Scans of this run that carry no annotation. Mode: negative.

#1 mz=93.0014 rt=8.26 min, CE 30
- [52.079,8]
- [65.014,57]
- [66.010,64]
- [73.012,11]
- [74.991,94]
- [75.991,11]
- [76.970,13]
- [76.987,11]
- [93.002,100]

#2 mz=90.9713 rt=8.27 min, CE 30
- [50.004,9]
- [59.014,5]
- [74.991,100]
- [90.971,28]

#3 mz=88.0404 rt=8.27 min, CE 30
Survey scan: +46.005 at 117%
- [41.003,2]
- [41.999,2]
- [43.019,8]
- [44.014,2]
- [59.014,5]
- [60.975,1]
- [60.993,1]
- [71.014,1]
- [73.012,2]
- [88.040,100]

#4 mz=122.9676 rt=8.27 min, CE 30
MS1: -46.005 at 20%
- [41.999,90]
- [56.996,100]
- [79.958,39]
- [122.967,40]

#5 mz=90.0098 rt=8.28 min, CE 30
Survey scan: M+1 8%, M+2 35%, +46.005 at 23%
- [43.019,36]
- [59.014,16]
- [73.011,11]
- [74.991,77]
- [90.010,100]

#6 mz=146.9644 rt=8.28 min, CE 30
- [49.055,11]
- [66.010,100]
- [87.009,13]
- [92.013,40]
- [118.016,15]
- [119.024,45]
- [145.028,11]
- [146.965,30]

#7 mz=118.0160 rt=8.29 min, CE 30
- [60.975,5]
- [73.030,2]
- [76.970,100]
- [78.959,4]
- [90.010,3]
- [94.981,16]
- [101.006,13]
- [118.016,5]

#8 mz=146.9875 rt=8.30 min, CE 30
- [54.992,12]
- [64.007,18]
- [66.010,100]
- [66.933,13]
- [68.996,13]
- [75.047,12]
- [76.961,19]
- [92.013,60]
- [102.057,18]
- [108.991,18]
- [119.024,50]
- [119.035,13]
- [145.027,19]
- [146.988,94]

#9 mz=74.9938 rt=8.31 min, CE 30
- [41.999,7]
- [57.993,12]
- [59.967,6]
- [74.994,100]

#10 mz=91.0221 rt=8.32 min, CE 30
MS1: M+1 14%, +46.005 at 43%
- [50.004,13]
- [59.014,6]
- [74.097,3]
- [74.991,100]
- [91.022,82]

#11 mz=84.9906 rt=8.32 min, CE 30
- [41.999,19]
- [43.911,12]
- [44.998,29]
- [84.991,100]

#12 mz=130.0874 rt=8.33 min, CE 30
- [42.924,14]
- [89.114,13]
- [112.040,14]
- [122.906,16]
- [128.035,26]
- [130.087,100]

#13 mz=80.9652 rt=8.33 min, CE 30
- [45.980,4]
- [65.085,5]
- [80.965,100]

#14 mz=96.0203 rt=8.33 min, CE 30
- [76.970,100]
- [77.970,10]
- [78.959,2]
- [78.967,3]

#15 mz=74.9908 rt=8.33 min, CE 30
- [54.034,4]
- [55.955,5]
- [57.994,12]
- [74.994,100]

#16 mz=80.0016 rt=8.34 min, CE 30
- [40.019,21]
- [80.002,100]

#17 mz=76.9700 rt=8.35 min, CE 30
- [71.973,1]
- [76.970,100]

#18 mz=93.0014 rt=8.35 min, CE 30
- [65.014,47]
- [66.010,63]
- [67.006,9]
- [74.991,100]
- [75.990,12]
- [93.002,88]

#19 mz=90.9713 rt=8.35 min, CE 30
- [50.004,10]
- [59.014,8]
- [74.991,100]
- [90.972,17]

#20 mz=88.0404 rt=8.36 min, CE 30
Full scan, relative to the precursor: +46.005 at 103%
- [41.003,2]
- [41.999,1]
- [43.019,11]
- [44.014,1]
- [59.014,5]
- [60.975,1]
- [71.014,1]
- [73.012,2]
- [88.040,100]

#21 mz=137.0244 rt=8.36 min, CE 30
- [41.999,6]
- [66.010,11]
- [69.886,3]
- [76.970,23]
- [78.959,9]
- [93.021,5]
- [93.035,5]
- [94.981,100]
- [95.981,5]
- [109.015,4]
- [109.942,31]
- [110.946,4]
- [111.938,41]
- [137.028,13]

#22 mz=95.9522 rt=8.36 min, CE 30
- [76.970,100]
- [77.970,7]

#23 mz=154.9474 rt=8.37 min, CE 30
- [41.999,1]
- [113.061,1]
- [136.937,1]
- [154.947,100]

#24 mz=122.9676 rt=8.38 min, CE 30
- [41.999,95]
- [56.996,85]
- [79.957,100]

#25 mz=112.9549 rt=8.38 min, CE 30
- [41.015,48]
- [41.999,100]
- [68.002,23]
- [68.996,67]
- [85.030,19]
- [95.952,85]
- [112.955,17]

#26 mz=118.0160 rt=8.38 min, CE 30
- [60.975,5]
- [76.970,100]
- [78.959,2]
- [94.981,15]
- [101.006,17]
- [118.016,4]

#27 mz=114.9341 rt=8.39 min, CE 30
- [41.999,5]
- [59.014,5]
- [60.037,4]
- [71.014,11]
- [71.050,8]
- [97.030,9]
- [114.935,100]

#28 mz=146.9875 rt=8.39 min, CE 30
- [64.007,11]
- [66.010,60]
- [76.961,13]
- [92.013,42]
- [119.024,49]
- [120.031,11]
- [146.987,100]

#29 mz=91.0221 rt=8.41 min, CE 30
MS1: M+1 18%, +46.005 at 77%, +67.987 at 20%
- [50.004,14]
- [54.074,3]
- [59.014,7]
- [74.991,100]
- [91.022,90]

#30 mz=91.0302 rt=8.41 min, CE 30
- [50.004,12]
- [59.014,4]
- [74.991,100]
- [91.030,46]

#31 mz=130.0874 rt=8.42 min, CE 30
- [58.030,25]
- [128.035,28]
- [130.088,100]

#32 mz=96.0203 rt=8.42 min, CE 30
- [76.970,100]
- [77.970,10]
- [78.967,3]

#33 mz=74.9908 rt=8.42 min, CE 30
- [40.874,27]
- [55.023,28]
- [57.994,72]
- [58.006,34]
- [68.736,30]
- [74.991,100]

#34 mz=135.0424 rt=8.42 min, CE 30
- [65.014,3]
- [66.010,16]
- [76.970,7]
- [93.021,13]
- [94.981,21]
- [98.952,3]
- [107.036,3]
- [108.032,9]
- [109.942,100]
- [135.043,18]

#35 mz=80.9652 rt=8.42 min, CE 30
- [40.019,8]
- [80.965,100]

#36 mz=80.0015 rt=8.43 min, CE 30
- [40.019,17]
- [80.002,100]

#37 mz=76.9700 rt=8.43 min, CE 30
- [76.970,100]

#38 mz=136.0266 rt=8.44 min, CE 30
- [66.010,8]
- [76.970,9]
- [93.021,8]
- [94.981,37]
- [108.032,5]
- [109.942,100]
- [110.945,3]
- [136.027,7]

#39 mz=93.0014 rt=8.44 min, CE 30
- [65.014,49]
- [66.010,60]
- [66.054,6]
- [73.011,10]
- [74.991,77]
- [75.990,13]
- [76.970,15]
- [93.002,100]

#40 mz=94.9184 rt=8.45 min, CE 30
- [76.970,100]

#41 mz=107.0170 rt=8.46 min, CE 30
- [41.999,10]
- [47.951,8]
- [65.015,17]
- [66.010,12]
- [76.970,11]
- [89.007,48]
- [107.017,100]

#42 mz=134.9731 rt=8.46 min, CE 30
- [65.014,5]
- [66.010,18]
- [76.970,5]
- [93.021,12]
- [94.981,28]
- [98.952,3]
- [107.024,3]
- [107.037,6]
- [108.032,12]
- [109.942,100]
- [117.001,2]
- [134.973,45]

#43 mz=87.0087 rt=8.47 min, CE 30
- [41.999,73]
- [87.009,100]

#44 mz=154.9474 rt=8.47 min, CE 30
- [41.999,1]
- [113.061,1]
- [134.973,1]
- [136.938,1]
- [154.947,100]

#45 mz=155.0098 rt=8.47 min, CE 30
- [93.045,97]
- [136.937,93]
- [137.036,100]

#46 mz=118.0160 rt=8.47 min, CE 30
- [60.975,5]
- [76.970,100]
- [94.981,15]
- [101.006,17]
- [118.015,2]

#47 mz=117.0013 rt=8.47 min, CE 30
- [99.926,100]
- [117.001,81]

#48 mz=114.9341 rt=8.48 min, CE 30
- [40.982,4]
- [41.999,6]
- [71.014,11]
- [71.050,9]
- [96.976,4]
- [97.030,8]
- [114.935,100]

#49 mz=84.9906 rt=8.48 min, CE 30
- [41.999,33]
- [44.998,27]
- [82.072,16]
- [84.991,100]

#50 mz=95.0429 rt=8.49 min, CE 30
- [76.970,100]
- [77.969,3]

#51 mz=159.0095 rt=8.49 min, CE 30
- [80.007,4]
- [119.017,71]
- [129.056,10]
- [133.027,15]
- [134.973,5]
- [159.009,100]

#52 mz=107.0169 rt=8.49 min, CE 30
- [40.199,18]
- [47.610,19]
- [50.312,19]
- [66.010,75]
- [89.007,57]
- [95.208,20]
- [107.017,100]

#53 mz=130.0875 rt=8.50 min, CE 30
- [41.999,28]
- [58.030,37]
- [130.088,100]

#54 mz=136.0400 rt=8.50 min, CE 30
- [41.999,2]
- [65.014,2]
- [66.010,14]
- [76.970,12]
- [93.020,10]
- [94.981,60]
- [108.032,6]
- [109.942,100]

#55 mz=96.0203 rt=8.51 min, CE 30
- [76.970,100]
- [77.969,10]
- [78.967,3]

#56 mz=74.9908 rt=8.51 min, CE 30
- [49.652,21]
- [57.994,73]
- [59.968,22]
- [72.224,19]
- [74.990,100]

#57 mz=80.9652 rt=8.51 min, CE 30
- [40.019,6]
- [80.965,100]

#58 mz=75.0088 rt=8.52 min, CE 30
- [47.480,6]
- [49.946,7]
- [55.490,8]
- [55.900,7]
- [57.994,15]
- [75.009,100]

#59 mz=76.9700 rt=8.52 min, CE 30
- [76.970,100]

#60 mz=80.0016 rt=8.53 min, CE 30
- [40.019,18]
- [80.002,100]

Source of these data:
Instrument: Thermo Orbitrap Exploris 120
Run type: pooled QC
Sample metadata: chromatography: HILIC; ACQUITY UPLC BEH Amide (150 x 2.1 mm, 1.7 μm); material: Tumor cells
Data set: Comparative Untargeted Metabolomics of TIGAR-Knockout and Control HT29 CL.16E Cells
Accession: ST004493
